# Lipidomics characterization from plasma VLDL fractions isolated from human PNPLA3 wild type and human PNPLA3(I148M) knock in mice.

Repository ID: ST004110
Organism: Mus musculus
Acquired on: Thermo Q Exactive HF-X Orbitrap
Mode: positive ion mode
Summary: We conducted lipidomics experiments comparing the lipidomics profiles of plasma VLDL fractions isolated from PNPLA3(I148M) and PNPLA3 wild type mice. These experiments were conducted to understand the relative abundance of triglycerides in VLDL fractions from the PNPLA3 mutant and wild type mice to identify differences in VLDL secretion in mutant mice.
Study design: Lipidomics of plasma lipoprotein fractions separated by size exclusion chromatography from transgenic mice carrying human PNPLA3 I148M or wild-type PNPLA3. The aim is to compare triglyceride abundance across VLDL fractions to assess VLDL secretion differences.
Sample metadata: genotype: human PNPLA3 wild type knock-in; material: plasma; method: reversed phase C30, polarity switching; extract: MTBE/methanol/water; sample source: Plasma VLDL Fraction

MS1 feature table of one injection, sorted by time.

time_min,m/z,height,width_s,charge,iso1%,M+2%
19.97,430.3643,1.7e5,53,-,-,-
19.97,281.1597,1.7e5,18,-,-,-
19.97,245.1361,1.7e5,14,-,-,-
19.98,965.7007,5.9e5,7,1,57,25
19.98,1020.8022,4.2e5,5,-,-,-
19.98,987.8137,2.2e5,4,-,-,-
19.98,236.4383,2.1e5,4,-,-,-
19.98,956.7706,2.0e5,3,-,-,-
20.00,1011.8148,2.2e5,4,-,-,-
20.00,294.9390,1.8e5,123,-,-,-
20.01,320.2559,1.9e5,39,-,-,-
20.03,700.6071,3.3e5,155,-,-,-
20.03,761.6725,2.0e5,84,-,-,-
20.03,210.1602,1.8e5,196,-,-,-
20.03,740.5787,1.8e5,72,-,-,-
20.03,219.0859,1.7e5,32,-,-,-
20.04,204.1596,1.8e5,173,-,-,-
20.07,252.1811,1.7e5,5,-,-,-
20.07,444.3234,1.7e5,4,-,-,-
20.07,453.3983,1.7e5,9,-,-,-
20.08,899.7108,9.8e5,8,1,73,23
20.08,265.2023,2.3e5,76,-,-,-
20.08,313.1620,2.2e5,109,-,-,-
20.08,323.1827,1.8e5,148,-,-,-
20.10,999.7426,1.1e6,5,1,63,23
20.10,842.7243,6.4e5,7,1,64,-
20.10,873.6951,5.4e5,6,1,67,-
20.10,1065.8257,5.2e5,5,1,96,-
20.10,965.7920,4.5e5,7,1,74,-
20.10,226.0992,2.5e5,104,-,-,-
20.10,939.7786,2.4e5,5,-,-,-
20.10,668.6181,2.2e5,10,1,67,-
20.10,331.2092,1.9e5,206,-,-,-
20.11,923.7117,4.3e5,6,1,61,-
20.11,399.3084,4.2e5,251,-,-,-
20.11,269.1972,2.5e5,109,-,-,-
20.11,406.2931,1.9e5,30,-,-,-
20.11,267.1570,1.8e5,192,-,-,-
20.11,341.1569,1.8e5,9,-,-,-
20.13,973.7273,3.9e5,5,1,80,-
20.13,227.1868,3.0e5,212,-,-,-
20.13,211.1806,2.4e5,158,-,-,-
20.13,215.1755,1.8e5,18,-,-,-
20.13,327.1778,1.8e5,13,-,-,-
20.13,335.2191,1.8e5,13,-,-,-
20.14,1039.8106,2.5e5,4,-,-,-
20.14,231.1350,1.9e5,45,-,-,-
20.14,675.6590,1.9e5,35,-,-,-
20.14,224.1501,1.8e5,15,-,-,-
20.14,381.1495,1.8e5,11,-,-,-
20.16,213.1711,1.8e5,22,-,-,-
20.17,818.7239,9.8e5,10,1,70,-
20.17,992.8120,8.2e5,12,-,-,-
20.17,823.6793,3.0e5,7,-,-,-
20.17,665.5996,1.9e5,152,-,-,-
20.17,751.6332,1.8e5,18,-,-,-
20.17,856.7409,1.8e5,4,-,-,-
20.19,932.7705,5.5e5,6,1,77,-
20.19,906.7557,4.9e5,6,1,63,-
20.19,619.5965,4.7e5,74,1,44,-
20.19,941.7006,2.6e5,11,1,72,-
20.19,859.7629,1.8e5,16,-,-,-
20.20,792.7084,4.9e5,10,1,51,-
20.20,231.1201,1.7e5,8,-,-,-
20.23,659.6042,1.9e5,9,-,-,-
20.25,849.6950,5.2e5,17,1,60,-
20.25,280.1761,2.1e5,206,-,-,-
20.25,295.2493,2.1e5,128,-,-,-
20.25,313.1168,2.0e5,284,-,-,-
20.25,255.1450,1.9e5,38,-,-,-
20.26,392.3135,3.2e5,88,-,-,-
20.26,443.3346,3.1e5,288,-,-,-
20.26,915.7767,2.8e5,14,-,-,-
20.26,421.3521,2.1e5,88,-,-,-
20.26,266.1966,2.1e5,183,-,-,-
20.27,941.7926,9.3e5,7,1,60,25
20.27,891.6851,2.3e5,4,-,-,-
20.27,323.1454,2.1e5,214,-,-,-
20.27,743.6787,1.8e5,27,-,-,-
20.29,880.7184,6.6e5,6,1,73,-
20.29,223.1176,3.1e5,318,-,-,-
20.29,269.0647,2.9e5,389,-,-,-
20.29,991.7147,2.8e5,5,1,95,-
20.29,232.1546,2.6e5,125,-,-,-
20.29,213.0870,2.5e5,362,-,-,-
20.29,242.6913,2.3e5,5,-,-,-
20.29,218.1081,2.1e5,5,-,-,-
20.29,329.1569,1.8e5,9,-,-,-
20.29,261.2424,1.7e5,40,-,-,-
20.30,965.7928,9.7e5,5,1,74,-
20.30,997.8030,8.5e5,17,1,41,-
20.30,510.4045,2.2e5,24,-,-,-
20.30,339.1774,2.1e5,17,-,-,-
20.30,270.1425,2.0e5,69,-,-,-
20.30,338.2175,1.8e5,22,-,-,-
20.32,949.7265,5.5e5,5,1,62,-
20.32,1016.8145,2.8e5,3,-,-,-
20.32,1015.8093,2.7e5,5,-,-,-
20.32,311.2559,1.9e5,190,-,-,-
20.33,255.0750,2.7e5,87,-,-,-
